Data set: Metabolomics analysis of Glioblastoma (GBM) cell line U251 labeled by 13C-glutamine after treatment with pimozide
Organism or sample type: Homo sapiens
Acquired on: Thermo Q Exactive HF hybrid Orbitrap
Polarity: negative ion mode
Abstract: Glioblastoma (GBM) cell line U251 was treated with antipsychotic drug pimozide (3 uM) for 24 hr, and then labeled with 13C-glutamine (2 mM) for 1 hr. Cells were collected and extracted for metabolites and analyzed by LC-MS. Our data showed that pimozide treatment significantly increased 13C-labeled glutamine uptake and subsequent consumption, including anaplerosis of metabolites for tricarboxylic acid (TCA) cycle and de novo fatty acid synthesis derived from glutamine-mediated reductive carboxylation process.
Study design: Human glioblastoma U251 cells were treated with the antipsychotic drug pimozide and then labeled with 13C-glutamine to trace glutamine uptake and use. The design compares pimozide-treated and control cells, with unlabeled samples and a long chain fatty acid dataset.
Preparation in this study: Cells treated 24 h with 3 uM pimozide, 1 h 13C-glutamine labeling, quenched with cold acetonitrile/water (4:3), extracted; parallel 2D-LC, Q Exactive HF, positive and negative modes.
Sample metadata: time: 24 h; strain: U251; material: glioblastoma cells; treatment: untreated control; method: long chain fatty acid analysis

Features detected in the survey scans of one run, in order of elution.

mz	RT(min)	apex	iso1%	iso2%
197.155	10.33	3.3e5	15	-
422.268	10.33	1.3e5	-	-
597.011	10.33	6.6e4	-	-
647.056	10.33	5.6e4	-	-
698.407	10.34	6.5e4	-	-
273.235	10.34	6.0e4	-	-
272.231	10.35	1.8e5	-	-
697.404	10.35	1.6e5	-	-
496.339	10.35	7.4e4	-	-
683.389	10.36	1.6e5	32	-
450.263	10.36	1.5e5	28	-
404.212	10.36	8.4e4	-	-
510.321	10.36	1.6e5	30	-
324.190	10.36	1.3e5	-	-
364.263	10.36	7.0e4	-	-
524.335	10.36	1.2e5	31	-
544.267	10.36	6.8e4	-	-
535.313	10.36	5.9e4	-	-
549.327	10.36	5.8e4	-	-
199.171	10.37	1.0e5	-	-
571.289	10.38	1.5e5	29	-
566.341	10.38	7.1e4	-	-
608.318	10.38	1.4e5	33	-
693.033	10.38	6.3e4	-	-
490.331	10.39	5.9e4	-	-
495.747	10.39	3.1e5	45	-
622.336	10.39	2.1e5	32	7
480.309	10.39	1.1e5	-	-
636.350	10.39	1.1e5	35	-
321.210	10.39	9.4e4	-	-
220.147	10.39	5.7e4	-	-
612.260	10.39	1.6e5	40	12
457.366	10.39	2.2e5	-	-
537.329	10.39	2.0e5	-	-
530.302	10.39	7.2e4	-	-
613.029	10.39	5.6e4	-	-
677.040	10.39	5.5e4	-	-
443.349	10.40	2.4e5	32	-
650.270	10.40	7.0e4	-	-
476.314	10.40	7.0e4	-	-
679.062	10.40	5.8e4	-	-
587.011	10.40	8.2e4	-	-
640.197	10.40	6.4e4	-	-
458.368	10.40	6.2e4	-	-
353.198	10.40	1.1e5	-	-
200.420	10.40	5.8e4	-	-
477.245	10.40	6.2e4	-	-
501.036	10.41	6.1e4	-	-
611.029	10.41	7.3e4	-	-
465.282	10.41	5.5e4	-	-
313.239	10.41	1.0e5	-	-
584.358	10.41	8.4e4	-	-
533.043	10.41	6.5e4	-	-
619.020	10.42	1.1e5	-	-
647.056	10.42	6.2e4	-	-
645.033	10.42	5.8e4	-	-
464.279	10.42	1.9e5	-	-
517.008	10.42	5.5e4	-	-
606.282	10.43	2.5e5	33	-
482.260	10.43	5.4e4	-	-
624.206	10.43	2.3e5	41	15
637.013	10.43	6.3e4	-	-
592.266	10.43	3.1e5	29	6
457.008	10.43	5.4e4	-	-
481.257	10.43	1.9e5	-	-
500.168	10.44	1.1e5	-	-
283.228	10.44	8.6e4	-	-
565.050	10.44	6.1e4	-	-
615.049	10.45	7.0e4	-	-
581.020	10.45	6.2e4	-	-
599.017	10.45	6.0e4	-	-
660.262	10.45	1.5e5	49	-
578.301	10.45	6.8e4	49	-
519.746	10.46	2.4e5	56	-
670.335	10.46	2.1e5	38	-
281.176	10.46	1.0e5	-	-
632.359	10.46	5.9e4	-	-
707.050	10.46	5.5e4	-	-
656.318	10.46	1.4e5	28	-
684.350	10.46	7.9e4	-	-
528.310	10.46	7.0e4	-	-
585.331	10.46	1.8e5	39	-
555.006	10.46	6.8e4	-	-
313.163	10.46	1.0e5	16	-
246.150	10.47	1.9e5	19	-
339.184	10.47	5.9e4	-	-
694.540	10.47	5.7e4	50	-
531.747	10.48	5.6e4	63	-
548.417	10.48	5.7e4	-	-
518.323	10.49	1.0e5	-	-
614.339	10.49	8.0e4	-	-
615.052	10.49	5.7e4	-	-
404.212	10.50	8.9e4	-	-
596.404	10.51	2.1e5	31	-
476.279	10.51	1.5e5	-	-
449.150	10.51	6.5e4	-	-
433.345	10.51	1.0e5	31	-
643.291	10.51	1.2e5	40	-
216.854	10.52	6.9e4	-	-
395.212	10.52	5.5e4	-	-
